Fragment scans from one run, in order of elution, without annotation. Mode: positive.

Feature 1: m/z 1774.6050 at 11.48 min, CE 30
```
95.0855, 0.04
304.2140, 0.15
601.5186, 0.09
605.5481, 0.05
627.5369, 0.04
714.0136, 0.04
885.7878, 0.53
886.7919, 0.53
911.8036, 0.92
912.8060, 1.00
```

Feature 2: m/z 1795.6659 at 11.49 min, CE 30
```
95.0856, 0.34
109.1011, 0.21
304.2239, 0.24
579.5330, 0.30
605.5511, 1.00
606.5532, 0.55
607.5646, 0.50
608.5707, 0.24
633.5829, 0.32
634.5831, 0.21
```

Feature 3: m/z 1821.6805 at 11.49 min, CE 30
```
95.0858, 0.37
109.1015, 0.19
304.2110, 0.63
605.5496, 1.00
606.5557, 0.49
607.5684, 0.41
631.5657, 0.37
632.5682, 0.33
633.5829, 0.76
634.5850, 0.33
```

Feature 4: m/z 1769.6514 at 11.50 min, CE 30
```
71.0858, 0.23
95.0854, 0.55
109.1013, 0.22
304.1932, 0.28
579.5316, 1.00
580.5374, 0.48
605.5499, 0.83
606.5506, 0.39
607.5656, 0.66
608.5651, 0.50
```

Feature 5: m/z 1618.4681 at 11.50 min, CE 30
```
88.9669, 0.22
104.8075, 0.26
105.6089, 0.20
151.4466, 0.22
238.2724, 0.25
289.5233, 0.24
624.3781, 0.21
911.8044, 0.88
912.8104, 1.00
1310.7484, 0.20
```

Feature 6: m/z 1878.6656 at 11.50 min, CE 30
```
304.2136, 0.92
419.8528, 0.14
444.2059, 0.14
598.5385, 0.15
937.8089, 0.49
938.8173, 0.52
963.8251, 0.73
964.8280, 0.88
989.8412, 0.83
990.8436, 1.00
```

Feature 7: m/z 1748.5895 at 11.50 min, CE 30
```
73.0804, 0.07
73.6095, 0.07
81.7257, 0.07
304.2110, 0.39
457.1603, 0.07
459.0461, 0.08
885.7925, 0.92
886.7880, 1.00
1346.0800, 0.08
1573.8877, 0.09
```

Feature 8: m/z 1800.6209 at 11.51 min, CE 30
```
95.0855, 0.05
304.1906, 0.10
304.2330, 0.05
627.5300, 0.10
885.7814, 0.10
886.7897, 0.09
911.8051, 0.85
912.8069, 1.00
937.8185, 0.30
938.8249, 0.35
```

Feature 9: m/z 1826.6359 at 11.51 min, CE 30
```
304.1940, 0.15
304.2343, 0.07
627.5262, 0.05
886.7921, 0.06
911.7985, 0.49
912.8049, 0.55
937.8214, 0.82
938.8232, 1.00
963.8376, 0.28
964.8232, 0.19
```

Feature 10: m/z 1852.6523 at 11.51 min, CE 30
```
304.2257, 0.19
911.7939, 0.39
912.7869, 0.25
937.8163, 0.55
938.8137, 0.65
963.8353, 0.96
964.8370, 1.00
989.8291, 0.16
990.8516, 0.31
1546.1472, 0.10
```

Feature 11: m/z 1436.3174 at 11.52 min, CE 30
```
99.1307, 0.12
304.2015, 0.54
361.3085, 1.00
362.3103, 0.13
566.4845, 0.12
1225.7941, 0.13
```

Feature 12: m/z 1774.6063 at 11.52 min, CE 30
```
104.8227, 0.07
263.3724, 0.07
304.2205, 0.47
714.0142, 0.10
885.7834, 0.47
886.7829, 0.60
911.8018, 0.91
912.8080, 1.00
1266.2228, 0.09
1375.9844, 0.09
```

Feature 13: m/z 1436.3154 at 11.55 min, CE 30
```
81.0689, 0.03
361.3076, 0.27
362.3101, 0.06
729.6523, 1.00
730.6553, 0.97
```

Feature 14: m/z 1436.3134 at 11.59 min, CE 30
```
81.0690, 0.04
147.1170, 0.04
304.2140, 0.05
361.3069, 0.24
362.3107, 0.08
729.6519, 1.00
730.6552, 0.96
```

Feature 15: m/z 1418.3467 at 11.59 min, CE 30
```
73.9535, 0.23
172.8534, 0.23
304.2198, 1.00
369.3510, 0.28
370.3569, 0.32
371.3580, 0.29
595.0007, 0.20
887.6649, 0.22
```

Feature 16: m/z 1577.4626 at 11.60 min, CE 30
```
73.1314, 0.23
76.8127, 0.27
136.2828, 0.25
233.3156, 0.24
304.1924, 0.57
362.9045, 0.28
738.1897, 0.26
869.7864, 1.00
870.7941, 0.96
1330.1234, 0.28
```

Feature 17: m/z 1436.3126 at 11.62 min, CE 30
```
81.0690, 0.04
147.1169, 0.02
304.1969, 0.03
361.3077, 0.19
362.3123, 0.04
369.3510, 0.03
729.6518, 1.00
730.6548, 0.98
```

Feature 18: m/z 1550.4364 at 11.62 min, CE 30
```
96.1463, 0.19
120.7700, 0.16
219.9803, 0.17
289.9044, 0.17
304.1890, 0.21
304.2226, 0.50
463.7495, 0.16
711.0828, 0.16
843.7703, 0.73
844.7759, 1.00
```

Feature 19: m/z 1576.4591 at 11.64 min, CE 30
```
73.1976, 0.14
77.9630, 0.13
141.4904, 0.12
144.4012, 0.11
304.1858, 0.24
304.2256, 0.53
367.2484, 0.13
456.6366, 0.12
869.8016, 1.00
870.7961, 0.83
```

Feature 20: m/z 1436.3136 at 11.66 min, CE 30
```
81.0690, 0.04
135.1170, 0.03
147.1166, 0.04
304.2229, 0.04
361.3074, 0.32
362.3107, 0.08
369.3516, 0.05
729.6517, 1.00
730.6549, 0.99
```

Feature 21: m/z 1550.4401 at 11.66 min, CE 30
```
70.1458, 0.16
117.7194, 0.19
135.8326, 0.16
148.0564, 0.16
155.1809, 0.16
304.2133, 0.94
524.4608, 0.16
843.7739, 1.00
844.7805, 0.85
1308.6636, 0.17
```

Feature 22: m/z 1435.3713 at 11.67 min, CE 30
```
161.1322, 0.15
229.8578, 0.14
262.2464, 0.14
304.2039, 0.68
369.3513, 0.62
370.3553, 1.00
371.3593, 0.23
711.1513, 0.18
970.5477, 0.17
1305.3059, 0.18
```

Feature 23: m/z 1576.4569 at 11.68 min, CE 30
```
171.0358, 0.18
242.1316, 0.16
248.7478, 0.19
304.1964, 0.32
304.2311, 0.24
418.0821, 0.16
486.5831, 0.18
711.0666, 0.24
869.7911, 1.00
870.7923, 0.78
```

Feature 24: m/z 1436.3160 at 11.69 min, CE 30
```
81.0690, 0.03
85.8769, 0.03
194.1877, 0.03
304.2216, 0.14
327.7581, 0.03
361.3086, 0.18
729.6527, 0.93
730.5163, 0.04
730.6556, 1.00
993.2459, 0.03
```

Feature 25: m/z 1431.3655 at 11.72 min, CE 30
```
183.0226, 0.12
304.2162, 0.59
369.3511, 1.00
370.3548, 0.26
522.7252, 0.10
532.2767, 0.12
1290.1041, 0.13
```

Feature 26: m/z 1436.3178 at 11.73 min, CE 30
```
81.0696, 0.04
304.2178, 0.16
359.4174, 0.03
361.3079, 0.17
362.3135, 0.04
711.0397, 0.05
729.6511, 1.00
730.6555, 0.90
780.7005, 0.03
```

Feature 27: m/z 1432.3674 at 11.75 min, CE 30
```
120.9497, 0.28
286.8665, 0.29
304.2221, 1.00
349.3615, 0.28
369.3536, 0.57
579.9114, 0.31
1207.6003, 0.30
```

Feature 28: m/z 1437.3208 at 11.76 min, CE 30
```
126.9549, 0.10
253.7225, 0.10
304.1924, 0.20
304.2318, 0.20
361.3110, 0.14
611.4382, 0.11
729.6542, 0.91
730.6539, 1.00
1185.5178, 0.11
```

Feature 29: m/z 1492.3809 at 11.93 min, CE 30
```
73.8812, 0.14
215.2741, 0.14
304.1903, 0.38
757.6803, 1.00
758.6851, 0.89
```

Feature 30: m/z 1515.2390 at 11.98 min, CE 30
```
91.0537, 0.14
95.0857, 0.18
107.0855, 0.13
168.4574, 0.13
197.0808, 1.00
225.5154, 0.14
304.1899, 0.17
304.2229, 0.42
520.0770, 0.14
712.2512, 0.29
```

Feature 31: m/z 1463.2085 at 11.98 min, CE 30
```
95.0853, 0.18
197.0805, 1.00
304.2105, 0.66
353.3955, 0.17
536.1158, 0.14
595.5328, 0.12
711.1495, 0.17
1109.8273, 0.15
```

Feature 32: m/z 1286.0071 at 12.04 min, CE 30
```
101.9583, 0.03
142.8833, 0.04
304.2237, 0.04
917.6624, 0.84
1286.0078, 1.00
```

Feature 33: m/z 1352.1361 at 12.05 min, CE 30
```
88.1122, 1.00
89.1152, 0.03
304.2082, 0.10
1160.5918, 0.02
```

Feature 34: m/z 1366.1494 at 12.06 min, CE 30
```
102.1279, 1.00
304.2219, 0.21
580.2914, 0.06
587.9441, 0.05
1343.0745, 0.06
```

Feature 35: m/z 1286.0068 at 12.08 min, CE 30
```
152.8927, 0.03
169.9416, 0.02
246.7463, 0.03
292.8416, 0.03
304.1927, 0.06
304.2298, 0.05
711.1801, 0.03
917.6654, 0.39
1198.2711, 0.03
1286.0067, 1.00
```

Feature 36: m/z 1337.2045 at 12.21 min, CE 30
```
95.9093, 0.02
97.0788, 0.02
168.0851, 0.02
304.2007, 0.10
781.0839, 0.02
974.1428, 0.03
1337.2078, 1.00
```

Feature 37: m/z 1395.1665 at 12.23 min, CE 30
```
80.9479, 1.00
113.9990, 0.05
121.0896, 0.04
304.1922, 0.08
304.2298, 0.08
336.1331, 0.04
415.3343, 0.04
526.6725, 0.04
1294.8500, 0.04
1337.1895, 0.04
```

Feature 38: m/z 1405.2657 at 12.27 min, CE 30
```
136.1082, 0.02
156.1357, 0.03
246.1167, 0.03
304.2245, 0.06
620.0779, 0.02
711.2191, 0.03
1250.9161, 0.02
1405.2704, 1.00
```

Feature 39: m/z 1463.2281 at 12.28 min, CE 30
```
80.9479, 1.00
294.5500, 0.05
304.2110, 0.28
498.1517, 0.05
```

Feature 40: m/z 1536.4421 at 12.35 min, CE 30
```
81.0699, 1.00
93.0699, 0.38
95.0856, 0.57
107.0853, 0.33
109.1011, 0.51
121.1010, 0.40
123.1162, 0.29
135.1166, 0.12
149.1326, 0.18
304.1945, 0.28
```

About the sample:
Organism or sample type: Homo sapiens
MS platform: Thermo Q Exactive HF hybrid Orbitrap
Sample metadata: material: iPSC-derived cardiomyocytes; time: 12 days; genotype: HADHA mutant; treatment: fatty acid supplementation; method: reversed phase C18, positive mode; mass range: highmz
Dataset: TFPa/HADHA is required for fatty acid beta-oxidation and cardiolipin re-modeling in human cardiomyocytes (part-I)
